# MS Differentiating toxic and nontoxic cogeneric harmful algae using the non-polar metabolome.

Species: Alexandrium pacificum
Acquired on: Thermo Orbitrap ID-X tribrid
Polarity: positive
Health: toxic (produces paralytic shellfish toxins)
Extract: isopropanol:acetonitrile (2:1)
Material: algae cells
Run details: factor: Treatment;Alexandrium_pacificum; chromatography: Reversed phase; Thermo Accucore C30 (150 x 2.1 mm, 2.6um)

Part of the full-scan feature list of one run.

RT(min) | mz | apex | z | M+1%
3.65 | 604.461 | 1.8e6 | 1 | 43
3.65 | 758.614 | 1.1e6 | 1 | 72
3.65 | 701.555 | 8.3e5 | - | -
3.65 | 726.567 | 7.9e5 | - | -
3.65 | 575.445 | 7.5e5 | - | -
3.66 | 966.682 | 3.1e6 | 1 | 63
3.66 | 698.499 | 1.6e6 | 1 | 40
3.66 | 547.403 | 1.3e6 | 1 | 46
3.66 | 1099.785 | 6.6e5 | 1 | 63
3.66 | 698.535 | 6.5e5 | - | -
3.67 | 726.531 | 7.2e5 | 1 | 64
3.67 | 1110.825 | 6.6e5 | 1 | 92
3.68 | 635.467 | 2.4e6 | 1 | 50
3.68 | 1203.844 | 2.1e6 | 1 | 74
3.68 | 1198.889 | 9.1e5 | 1 | 99
3.68 | 1115.780 | 8.9e5 | 1 | 62
3.68 | 768.578 | 7.7e5 | 1 | 70
3.68 | 333.242 | 7.0e5 | - | -
3.68 | 1291.909 | 6.0e5 | 1 | 73
3.69 | 648.523 | 2.5e6 | 1 | 42
3.69 | 547.403 | 1.6e6 | 1 | 37
3.69 | 674.536 | 1.4e6 | - | -
3.69 | 849.583 | 9.3e5 | - | -
3.69 | 692.525 | 9.0e5 | 1 | 51
3.69 | 625.444 | 8.9e5 | - | -
3.69 | 797.580 | 8.2e5 | - | -
3.69 | 423.431 | 6.9e5 | - | -
3.69 | 591.440 | 6.6e5 | - | -
3.69 | 620.489 | 6.4e5 | 1 | 60
3.69 | 740.604 | 6.1e5 | - | -
3.69 | 1227.845 | 1.8e6 | 1 | 88
3.69 | 1222.890 | 1.3e6 | 1 | 81
3.69 | 801.607 | 1.3e6 | - | -
3.69 | 956.631 | 1.3e6 | 1 | 51
3.69 | 1315.909 | 1.2e6 | 1 | 89
3.69 | 669.449 | 1.2e6 | 1 | 40
3.69 | 692.567 | 1.1e6 | 1 | 43
3.69 | 411.431 | 8.5e5 | 1 | 43
3.69 | 914.620 | 8.2e5 | 1 | 91
3.70 | 940.687 | 1.3e6 | 1 | 63
3.70 | 641.457 | 1.3e6 | - | -
3.70 | 626.536 | 6.8e5 | 1 | 48
3.70 | 702.567 | 6.5e5 | - | -
3.70 | 626.447 | 6.3e5 | - | -
3.71 | 659.467 | 3.1e6 | 1 | 45
3.71 | 1339.909 | 2.4e6 | 1 | 94
3.71 | 391.284 | 1.9e6 | 1 | 23
3.71 | 703.505 | 1.9e6 | 1 | 51
3.71 | 331.227 | 1.1e6 | 1 | 24
3.71 | 385.274 | 9.3e5 | - | -
3.71 | 640.588 | 7.9e5 | 1 | 34
3.71 | 774.531 | 6.2e5 | 1 | 69
3.72 | 858.646 | 2.1e6 | 1 | 54
3.72 | 697.423 | 1.2e6 | 1 | 44
3.72 | 630.477 | 7.4e5 | 1 | 44
3.72 | 688.491 | 6.0e5 | 1 | 54
3.73 | 924.693 | 2.4e6 | 1 | 54
3.73 | 812.544 | 2.4e6 | 1 | 38
3.73 | 1149.654 | 1.2e6 | 1 | 60
3.73 | 607.493 | 9.2e5 | 1 | 22
3.73 | 679.491 | 7.4e5 | 1 | 51
3.73 | 624.593 | 7.3e5 | - | -
3.73 | 651.640 | 7.1e5 | 1 | 54
3.73 | 695.486 | 6.9e5 | 1 | 46
3.73 | 821.589 | 6.6e5 | - | -
3.73 | 652.624 | 6.5e5 | 1 | 42
3.73 | 652.551 | 6.3e5 | 1 | 44
3.75 | 766.547 | 1.2e6 | 1 | 49
3.75 | 436.342 | 9.3e5 | - | -
3.76 | 1044.668 | 3.2e6 | 1 | 43
3.76 | 717.526 | 2.5e6 | 1 | 32
3.76 | 792.562 | 1.1e6 | 1 | 51
3.76 | 478.389 | 9.3e5 | 1 | 35
3.78 | 627.460 | 1.6e6 | - | -
3.78 | 650.536 | 1.4e6 | 1 | 40
3.78 | 636.520 | 1.1e6 | 1 | 39
3.78 | 838.619 | 1.1e6 | 1 | 57
3.78 | 922.677 | 7.4e5 | 1 | 78
3.78 | 937.586 | 7.3e5 | 1 | 43
3.79 | 932.631 | 3.6e6 | 1 | 62
3.79 | 1243.908 | 1.9e6 | 1 | 71
3.79 | 593.457 | 1.3e6 | 1 | 48
3.79 | 712.572 | 7.4e5 | 1 | 43
3.80 | 611.467 | 3.2e6 | 1 | 48
3.80 | 640.493 | 7.2e5 | - | -
3.80 | 623.508 | 6.5e5 | - | -
3.80 | 881.610 | 1.6e6 | 1 | 84
3.80 | 1433.045 | 1.3e6 | - | -
3.80 | 564.619 | 6.1e5 | - | -
3.81 | 805.618 | 1.3e6 | - | -
3.81 | 670.508 | 8.5e5 | - | -
3.82 | 1610.188 | 2.2e6 | 1 | 63
3.82 | 687.534 | 1.1e6 | - | -
3.82 | 1609.185 | 1.0e6 | - | -
3.82 | 808.098 | 8.9e5 | - | -
3.84 | 173.448 | 2.4e6 | - | -
3.84 | 549.488 | 1.5e6 | - | -
3.85 | 738.528 | 4.1e6 | 1 | 48
3.85 | 1500.168 | 2.2e6 | 1 | 53
3.85 | 794.202 | 1.6e6 | - | -
